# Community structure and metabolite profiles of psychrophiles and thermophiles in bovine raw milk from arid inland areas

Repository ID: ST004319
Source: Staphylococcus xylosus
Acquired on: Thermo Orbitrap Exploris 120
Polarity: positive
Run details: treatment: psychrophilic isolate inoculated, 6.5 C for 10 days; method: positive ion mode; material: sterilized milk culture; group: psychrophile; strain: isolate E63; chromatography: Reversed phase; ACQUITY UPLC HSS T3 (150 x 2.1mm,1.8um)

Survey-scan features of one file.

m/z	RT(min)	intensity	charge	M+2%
176.9277	0.85	7.9e4	-	-
130.1228	0.85	7.2e4	-	-
308.0195	0.85	5.5e4	-	-
283.2637	0.85	5.3e4	-	-
148.9328	0.85	4.4e4	-	-
682.1775	0.85	5.5e4	-	-
428.0624	0.85	5.3e4	-	-
345.0797	0.85	5.0e4	-	-
242.1754	0.86	3.2e5	-	-
268.1044	0.86	3.1e5	-	-
252.1095	0.86	2.0e5	-	-
182.0813	0.86	1.5e5	-	-
352.1243	0.86	1.5e5	-	-
486.3626	0.86	1.2e5	-	-
385.3440	0.86	8.3e4	-	-
153.9981	0.86	7.5e4	-	-
667.1775	0.86	4.8e4	-	-
238.1441	0.86	4.7e4	-	-
180.1023	0.86	4.5e4	-	-
319.1008	0.86	4.3e4	-	-
293.1914	0.86	4.0e5	2	-
102.0915	0.86	3.7e5	-	-
203.1784	0.86	3.3e5	-	-
121.0649	0.86	2.4e5	-	-
439.3303	0.86	2.3e5	-	-
384.7727	0.86	1.9e5	2	-
124.0871	0.86	1.8e5	-	-
362.7595	0.86	1.4e5	2	-
113.0347	0.86	1.4e5	-	-
279.1938	0.86	1.0e5	-	-
199.1570	0.86	9.7e4	-	-
193.1751	0.86	9.6e4	-	-
121.0398	0.86	8.5e4	-	-
144.0657	0.86	8.2e4	-	-
290.1896	0.86	6.3e4	-	-
205.9990	0.86	6.3e4	-	-
110.0602	0.86	5.8e4	-	-
684.1731	0.86	5.6e4	-	-
244.6876	0.86	5.5e4	-	-
144.9977	0.86	5.0e4	-	-
172.1335	0.86	4.6e4	-	-
218.1025	0.86	4.5e4	-	-
247.1670	0.87	2.9e5	-	-
156.1385	0.87	2.4e5	-	-
208.1335	0.87	2.3e5	-	-
137.0460	0.87	1.6e5	-	-
334.1138	0.87	1.3e5	-	-
315.2045	0.87	1.2e5	-	-
340.1244	0.87	1.2e5	-	-
252.1599	0.87	1.1e5	-	-
108.0809	0.87	9.2e4	-	-
134.0814	0.87	9.0e4	-	-
376.1243	0.87	8.5e4	-	-
273.2178	0.87	7.6e4	-	-
218.1753	0.87	6.6e4	-	-
114.0551	0.87	6.2e4	-	-
316.1031	0.87	5.6e4	-	-
358.1139	0.87	5.2e4	-	-
146.1177	0.87	5.0e4	-	-
165.0549	0.87	4.8e4	-	-
127.0156	0.87	4.7e4	-	-
485.3590	0.87	3.3e5	-	-
394.1349	0.87	2.6e5	1	-
122.0966	0.87	2.3e5	-	-
242.5098	0.87	1.9e5	-	-
165.1138	0.87	1.4e5	-	-
290.2332	0.87	1.4e5	-	-
166.0978	0.87	1.4e5	-	-
236.1284	0.87	1.2e5	-	-
126.0551	0.87	1.1e5	-	-
441.3321	0.87	8.6e4	-	-
130.0864	0.87	8.6e4	-	-
196.0089	0.87	7.2e4	-	-
284.0994	0.87	7.0e4	-	-
164.9723	0.87	6.7e4	-	-
172.1698	0.87	6.7e4	-	-
271.5264	0.87	6.0e4	-	-
174.9814	0.87	6.0e4	-	-
210.1130	0.87	5.7e4	-	-
203.9980	0.87	5.4e4	-	-
519.1397	0.87	5.3e4	-	-
101.0114	0.87	5.1e4	-	-
108.5189	0.87	5.0e4	-	-
169.9776	0.88	2.4e5	-	-
315.7060	0.88	8.3e4	-	-
257.5196	0.88	8.1e4	-	-
234.1782	0.88	7.2e4	-	-
193.1387	0.88	6.2e4	-	-
140.9713	0.88	5.7e4	-	-
318.9078	0.88	5.4e4	-	-
104.0708	0.88	5.3e4	-	-
180.0658	0.88	5.3e4	-	-
181.0331	0.88	4.8e4	-	-
133.1054	0.88	4.7e4	-	-
124.9763	0.88	8.9e4	-	-
124.9560	0.88	8.3e4	-	-
185.0922	0.88	5.0e4	-	-
594.1593	0.88	4.4e4	-	-
170.9819	0.89	4.1e5	-	-
264.1886	0.89	1.6e5	2	-
149.9563	0.89	1.3e5	-	-
186.9930	0.89	1.1e5	-	-
102.0340	0.89	1.0e5	-	-
176.0136	0.89	9.5e4	-	-
142.9913	0.89	9.0e4	-	-
217.1049	0.89	7.9e4	-	-
271.1783	0.89	7.1e4	-	-
295.8526	0.89	5.3e4	-	-
112.0181	0.89	4.0e5	-	-
192.1386	0.89	3.4e5	1	-
346.2230	0.89	2.9e5	1	-
145.9901	0.89	1.9e5	-	-
275.8894	0.89	1.1e5	-	-
293.8556	0.89	9.9e4	-	-
151.0967	0.89	9.1e4	-	-
111.9846	0.89	7.4e4	-	-
169.0062	0.89	6.9e4	-	-
143.9970	0.89	6.8e4	-	-
258.1703	0.89	6.4e4	-	-
177.0085	0.89	6.3e4	-	-
128.9873	0.89	5.9e4	-	-
290.9130	0.89	5.8e4	-	-
306.8928	0.89	5.7e4	-	-
308.8790	0.89	5.3e4	-	-
188.9924	0.89	5.0e4	-	-
210.0094	0.89	4.4e4	-	-
271.2272	0.89	4.3e4	-	-
127.9795	0.90	4.2e5	-	-
128.9510	0.90	3.4e5	-	-
214.0039	0.90	2.8e5	-	-
303.8843	0.90	2.3e5	-	-
125.9864	0.90	1.8e5	-	-
124.0394	0.90	1.0e5	-	-
300.1994	0.90	9.4e4	2	-
294.8632	0.90	8.9e4	-	-
289.9050	0.90	7.1e4	-	-
163.9653	0.90	4.4e4	-	-
106.5202	0.90	4.3e4	-	-
135.9923	0.90	6.5e4	-	-
149.9611	0.90	6.1e4	-	-
105.5200	0.90	5.3e4	-	-
131.9505	0.91	1.0e5	-	-
158.9979	0.92	8.7e4	-	-
140.9879	0.92	7.1e4	-	-
203.9709	0.93	9.8e4	-	-
184.0031	0.93	9.0e4	-	-
189.9674	0.93	7.7e4	-	-
199.9757	0.93	3.9e5	-	-
201.9765	0.93	2.8e5	-	-
168.9828	0.93	1.8e5	-	-
158.9490	0.93	1.2e5	-	-
176.9595	0.93	1.2e5	-	-
142.9764	0.93	6.3e4	-	-
178.9599	0.93	6.2e4	-	-
112.0181	0.94	3.6e5	-	-
140.9959	0.94	2.1e5	-	-
160.9872	0.94	5.8e4	-	-
111.5220	0.94	8.5e4	-	-
113.0169	0.94	6.3e4	-	-
102.0131	0.94	5.3e4	-	-
134.0394	0.95	7.5e4	-	-
143.0397	0.98	1.7e5	-	-
112.0181	0.99	3.5e5	-	-
144.9823	0.99	3.0e5	-	-
115.9642	0.99	1.9e5	-	-
183.0286	0.99	4.9e4	-	-
301.1415	1.00	1.3e5	1	-
186.0089	1.01	9.9e4	-	-
184.0261	1.01	5.5e4	-	-
181.0332	1.01	7.3e4	-	-
413.2669	1.01	4.3e4	1	-
180.0341	1.01	8.4e4	-	-
162.9929	1.02	1.1e5	-	-
159.0133	1.02	1.8e5	-	-
120.0237	1.02	1.8e5	-	-
173.9771	1.03	4.7e4	-	-
115.9642	1.04	2.2e5	-	-
102.0131	1.04	7.0e4	-	-
144.9977	1.05	1.6e5	-	-
166.0184	1.05	5.7e4	-	-
154.9822	1.05	4.9e4	-	-
196.0087	1.05	1.4e5	-	-
167.0176	1.05	5.5e4	-	-
169.0134	1.05	4.7e4	-	-
115.9642	1.06	2.3e5	-	-
172.9925	1.06	1.3e5	-	-
170.0105	1.07	5.4e4	-	-
117.9597	1.08	1.0e5	-	-
149.9563	1.08	8.4e4	-	-
178.1229	1.08	9.7e4	1	-
115.9642	1.10	2.5e5	-	-
304.8923	1.10	1.5e5	-	-
139.9634	1.10	1.1e5	-	-
114.9672	1.10	5.4e4	-	-
276.8972	1.10	1.8e5	1	18
303.8843	1.11	2.0e5	-	-
180.9900	1.11	6.8e4	-	-
258.8868	1.11	6.2e4	-	-
306.8925	1.11	4.4e4	-	-
124.0870	1.11	2.7e5	-	-
145.9546	1.11	4.8e4	-	-
163.9405	1.12	7.8e4	-	-
123.0555	1.12	7.4e4	-	-
163.1232	1.12	7.8e4	-	-
183.9893	1.12	5.2e4	-	-
222.1128	1.13	2.4e5	1	-
352.1245	1.13	1.6e5	-	-
334.1139	1.13	1.5e5	-	-
316.1034	1.13	6.8e4	-	-
133.5149	1.13	6.7e4	-	-
233.9825	1.13	6.5e4	-	-
166.0978	1.13	6.3e4	-	-
112.9763	1.13	6.0e4	-	-
161.9733	1.13	5.9e4	-	-
153.0635	1.13	5.9e4	-	-
131.0817	1.13	5.9e4	-	-
163.9735	1.13	5.6e4	-	-
268.1045	1.13	3.5e5	1	-
140.9874	1.13	3.2e5	-	-
122.0966	1.13	3.1e5	-	-
151.0967	1.13	2.7e5	-	-
164.9723	1.13	2.6e5	-	-
247.1670	1.13	2.5e5	1	-
139.0504	1.13	2.1e5	-	-
137.0460	1.13	2.1e5	-	-
156.1385	1.13	2.0e5	-	-
124.0395	1.13	1.9e5	-	-
162.9717	1.13	1.8e5	-	-
152.0569	1.13	1.8e5	-	-
182.0814	1.13	1.7e5	-	-
138.0915	1.13	1.5e5	-	-
108.0809	1.13	1.4e5	-	-
205.9989	1.13	1.4e5	-	-
230.9828	1.13	1.3e5	-	-
180.1022	1.13	1.2e5	-	-
113.0347	1.13	1.1e5	-	-
146.9616	1.13	1.0e5	-	-
113.0711	1.13	1.0e5	-	-
125.0711	1.13	9.7e4	-	-
128.0708	1.13	9.0e4	-	-
229.9750	1.13	8.6e4	-	-
284.0993	1.13	8.5e4	-	-
102.0913	1.13	8.4e4	-	-
252.1600	1.13	7.7e4	-	-
145.0974	1.13	6.9e4	-	-
128.1072	1.13	6.7e4	-	-
186.0764	1.13	6.6e4	-	-
246.9778	1.13	6.5e4	-	-
203.1784	1.13	6.2e4	-	-
127.0504	1.13	5.9e4	-	-
394.1352	1.13	5.8e4	-	-
242.8918	1.13	5.7e4	-	-
238.1441	1.13	5.5e4	-	-
236.1285	1.13	5.5e4	-	-
218.1754	1.13	5.5e4	-	-
165.0549	1.13	5.4e4	-	-
266.1251	1.13	5.4e4	-	-
188.0921	1.13	5.4e4	-	-
168.9756	1.13	5.3e4	-	-
201.0985	1.13	4.9e4	-	-
136.0759	1.13	4.9e4	-	-
298.1151	1.13	4.9e4	-	-
193.1752	1.13	4.5e4	-	-
245.1137	1.13	4.4e4	-	-
274.9729	1.13	4.4e4	-	-
202.9879	1.13	4.3e4	-	-
168.1233	1.13	4.3e4	-	-
173.0786	1.14	2.8e5	1	-
252.1096	1.14	2.2e5	-	-
385.3434	1.14	1.2e5	-	-
290.2331	1.14	1.1e5	-	-
521.3361	1.14	1.0e5	1	38
121.0398	1.14	1.0e5	-	-
160.9722	1.14	9.6e4	-	-
331.9165	1.14	8.7e4	-	-
203.9983	1.14	8.6e4	-	-
204.0869	1.14	6.4e4	-	-
573.3699	1.14	5.2e4	-	-
174.9767	1.14	5.1e4	-	-
180.9824	1.14	4.9e4	-	-
218.1027	1.14	4.6e4	-	-
224.0922	1.14	4.5e4	-	-
158.9770	1.14	4.4e4	-	-
199.1082	1.14	4.4e4	-	-
208.1336	1.14	6.2e4	-	-
201.9728	1.14	5.4e4	-	-
168.0659	1.14	5.2e4	-	-
370.3556	1.14	4.3e4	-	-
302.1967	1.15	2.5e5	1	-
165.9830	1.15	6.3e4	-	-
181.9928	1.16	5.2e4	-	-
234.0191	1.16	4.4e4	-	-
119.0138	1.16	4.3e4	-	-
115.9642	1.16	2.5e5	-	-
135.9455	1.16	4.9e4	-	-
244.1917	1.17	8.7e4	1	-
112.0185	1.18	2.8e5	-	-
203.0084	1.18	2.3e5	1	-
198.0529	1.18	2.1e5	-	-
125.9864	1.18	1.5e5	-	-
226.0843	1.18	1.7e5	1	-
221.1701	1.18	1.2e5	2	-
115.9642	1.19	2.3e5	-	-
227.9832	1.19	5.2e4	-	-
153.9981	1.20	1.6e5	-	-
112.0181	1.23	2.8e5	-	-
232.9805	1.23	2.7e5	-	-
217.9569	1.23	9.0e4	-	-
102.0131	1.23	5.3e4	-	-
116.0166	1.24	3.2e5	1	4
209.9644	1.24	4.3e4	-	-
346.2229	1.27	6.5e4	-	-
112.0184	1.28	2.6e5	-	-
204.9671	1.28	1.4e5	-	-
128.9712	1.28	5.1e4	-	-
217.1050	1.28	4.0e5	1	-
236.9390	1.28	4.6e4	-	-
240.1809	1.29	5.4e4	-	-
120.0809	1.30	5.8e4	-	-
199.9882	1.30	3.5e5	-	-
111.9685	1.30	1.6e5	-	-
217.9987	1.30	4.6e4	-	-
171.9932	1.31	4.4e5	-	-
166.0865	1.31	1.5e5	1	-
184.9611	1.31	8.2e4	-	-
156.9662	1.32	2.6e5	-	-
394.1349	1.33	6.7e4	-	-
112.0181	1.34	2.8e5	-	-
125.9864	1.34	1.4e5	-	-
159.9619	1.34	7.3e4	-	-
184.1699	1.34	6.8e4	-	-
102.0916	1.35	5.4e4	-	-
521.3359	1.36	1.3e5	1	36
122.9642	1.36	5.3e4	-	-
265.1963	1.38	9.7e4	2	-
111.9685	1.38	1.4e5	-	-
187.0943	1.38	9.0e4	-	-
159.9651	1.39	1.2e5	-	-
102.0131	1.40	5.6e4	-	-
112.0181	1.41	2.4e5	-	-
102.0131	1.44	4.6e4	-	-
100.0758	1.47	4.3e4	-	-
258.1703	1.48	2.9e5	1	-
127.0391	1.51	1.5e5	-	-
102.0131	1.52	4.7e4	-	-
441.3329	1.52	4.3e4	-	-
112.0181	1.53	2.0e5	1	-
115.9642	1.53	1.6e5	-	-
316.2122	1.53	5.4e4	-	-
346.2228	1.54	3.4e5	1	3
127.0391	1.57	1.6e5	-	-
162.9984	1.58	2.6e5	-	-
115.9642	1.60	1.6e5	-	-
102.0130	1.60	4.6e4	-	-
261.1312	1.60	5.9e4	-	-
239.1492	1.61	2.6e5	-	-
115.9642	1.65	1.5e5	-	-
120.0237	1.66	1.2e5	-	-
300.1994	1.69	5.9e4	-	-
115.9642	1.74	1.6e5	-	-
112.0180	1.75	1.8e5	-	-
102.0131	1.75	4.4e4	-	-
126.9721	1.75	1.3e5	-	-
302.1966	1.75	5.0e4	-	-
275.0742	1.78	4.6e4	-	-
102.0131	1.79	4.8e4	-	-
115.9642	1.85	1.5e5	-	-
112.0180	1.88	1.8e5	-	-
115.9642	1.93	1.4e5	-	-
111.0203	1.93	4.1e5	-	-
209.1386	1.94	2.7e5	-	-
231.1205	1.94	2.5e5	-	-
227.1757	1.95	7.5e4	-	-
112.0181	1.97	1.7e5	1	-
111.0203	1.98	4.0e5	-	-
293.1912	2.03	4.8e4	-	-
115.9642	2.03	1.3e5	-	-
100.5100	2.04	3.1e5	-	-
265.6980	2.04	7.5e4	-	-
114.0663	2.04	9.5e4	-	-
265.1963	2.06	2.1e5	1	-
120.0237	2.09	1.1e5	-	-
114.9670	2.09	4.7e4	-	-
111.0203	2.10	3.8e5	-	-
126.9721	2.14	1.3e5	-	-
115.9642	2.16	1.3e5	-	-
279.1937	2.20	4.9e4	-	-
102.0131	2.20	4.6e4	-	-
111.0203	2.22	3.6e5	-	-
115.9642	2.25	1.3e5	-	-
115.9642	2.30	1.2e5	-	-
316.2123	2.34	2.4e5	1	-
115.9642	2.34	1.2e5	-	-
283.1755	2.36	1.1e5	-	-
300.2020	2.37	8.5e4	1	-
115.9642	2.42	1.1e5	-	-
120.0237	2.45	1.1e5	-	-
115.9642	2.45	1.0e5	-	-
115.9642	2.50	1.1e5	-	-
111.0203	2.51	3.4e5	-	-
